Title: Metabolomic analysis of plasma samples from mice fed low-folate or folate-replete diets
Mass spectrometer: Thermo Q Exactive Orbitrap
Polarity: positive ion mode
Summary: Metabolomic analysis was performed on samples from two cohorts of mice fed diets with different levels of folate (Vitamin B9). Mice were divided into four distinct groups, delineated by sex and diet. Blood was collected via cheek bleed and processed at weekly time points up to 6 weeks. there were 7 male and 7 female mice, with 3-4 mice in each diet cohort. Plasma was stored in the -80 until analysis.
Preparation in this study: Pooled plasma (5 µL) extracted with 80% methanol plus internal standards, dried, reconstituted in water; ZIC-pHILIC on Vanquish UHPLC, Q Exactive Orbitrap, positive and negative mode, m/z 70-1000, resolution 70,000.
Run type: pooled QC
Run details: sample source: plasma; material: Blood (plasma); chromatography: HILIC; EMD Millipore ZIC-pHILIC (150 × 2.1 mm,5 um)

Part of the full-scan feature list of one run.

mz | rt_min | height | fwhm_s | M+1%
165.088 | 12.70 | 3.7e5 | 39 | -
126.103 | 12.70 | 2.0e5 | 49 | -
218.150 | 12.70 | 1.3e5 | 13 | -
109.101 | 12.72 | 1.3e5 | 63 | -
156.077 | 12.76 | 8.6e5 | 39 | -
188.139 | 12.82 | 1.7e5 | 17 | -
172.116 | 12.82 | 1.3e5 | 66 | -
241.155 | 12.82 | 1.0e5 | 25 | -
279.159 | 12.84 | 2.4e5 | 528 | -
144.102 | 12.84 | 2.0e5 | 19 | -
111.055 | 12.86 | 1.1e5 | 32 | -
212.109 | 12.86 | 1.0e5 | 29 | -
123.040 | 12.88 | 2.6e5 | 373 | -
84.081 | 12.88 | 1.4e5 | 17 | -
372.216 | 12.90 | 3.8e5 | 14 | -
202.180 | 12.90 | 1.8e5 | 105 | -
220.925 | 12.90 | 1.5e5 | 43 | -
236.073 | 12.90 | 1.2e5 | 30 | -
125.090 | 12.90 | 8.2e4 | 27 | -
189.113 | 12.92 | 1.6e5 | 88 | -
145.986 | 12.92 | 1.5e5 | 42 | -
302.182 | 12.92 | 1.2e5 | 13 | -
735.751 | 12.94 | 1.9e5 | 7 | -
807.574 | 12.94 | 9.8e4 | 8 | -
139.050 | 12.96 | 1.1e5 | 18 | -
931.648 | 12.96 | 9.8e4 | 12 | -
235.080 | 12.98 | 2.0e5 | 49 | -
734.565 | 13.00 | 1.5e5 | 13 | -
164.930 | 13.02 | 1.4e5 | 42 | -
803.290 | 13.02 | 1.1e5 | 10 | -
250.051 | 13.06 | 4.8e5 | 48 | -
853.368 | 13.06 | 9.9e4 | 11 | -
175.119 | 13.06 | 9.2e4 | 24 | -
304.899 | 13.06 | 7.9e4 | 26 | -
405.199 | 13.08 | 1.3e5 | 37 | -
396.915 | 13.08 | 1.3e5 | 34 | -
144.927 | 13.10 | 1.4e5 | 41 | -
142.948 | 13.16 | 1.8e5 | 48 | -
128.954 | 13.18 | 4.9e5 | 45 | -
391.960 | 13.18 | 1.0e5 | 34 | -
